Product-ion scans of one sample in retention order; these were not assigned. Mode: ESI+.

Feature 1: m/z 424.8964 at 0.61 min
90.9772;1.000
158.9640;0.028
220.9345;0.882
288.9218;0.512

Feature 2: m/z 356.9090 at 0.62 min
90.9771;1.000
220.9345;0.861
288.9218;0.383

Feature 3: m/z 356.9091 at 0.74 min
90.9771;1.000
220.9345;0.792
287.8848;0.058
288.9218;0.403

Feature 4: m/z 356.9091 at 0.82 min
90.9772;1.000
158.9641;0.250
220.9347;0.673
287.8856;0.071
288.9225;0.148
333.8491;0.027

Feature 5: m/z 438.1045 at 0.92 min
96.9575;0.061
220.1146;0.056
250.0356;0.116
255.1870;0.052
288.0502;0.079
290.0685;0.242
294.0258;0.178
308.0771;0.099
312.0869;0.060
316.0462;0.177
330.0985;0.135
334.0569;0.475
352.0684;0.440
356.0769;0.230
374.0883;0.522
392.0988;1.000
402.0846;0.073
410.1097;0.814
420.0949;0.212
438.1046;0.298

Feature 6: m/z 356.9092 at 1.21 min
90.9771;1.000
220.9345;0.792
287.8840;0.062
288.9218;0.326

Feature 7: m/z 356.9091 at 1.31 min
90.9772;1.000
220.9346;0.778
287.8859;0.041
288.8901;0.022
288.9218;0.357

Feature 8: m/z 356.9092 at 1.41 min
90.9771;1.000
220.9344;0.875
287.8853;0.063
288.9219;0.414

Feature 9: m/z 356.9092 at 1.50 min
90.9771;1.000
220.9345;0.868
287.8856;0.064
288.9216;0.362
308.3691;0.025

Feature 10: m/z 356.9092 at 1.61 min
90.9771;1.000
220.9345;0.878
287.8846;0.068
288.9219;0.388
288.9537;0.027

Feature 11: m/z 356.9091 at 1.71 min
90.9772;1.000
220.9345;0.737
287.8855;0.056
288.9219;0.355

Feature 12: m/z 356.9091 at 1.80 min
90.9771;1.000
220.9343;0.824
287.8851;0.048
288.9217;0.348

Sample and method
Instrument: Q Exactive
Preparation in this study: Cells extracted with 20% MeOH; supernatants enriched and desalted by PPL solid phase extraction. Q Exactive, top5 DDA MS/MS, positive mode.
This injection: method: Q Exactive, positive mode, top5 DDA; run type: standard
Study: Pseudonitzschia Cell Extracts 191228
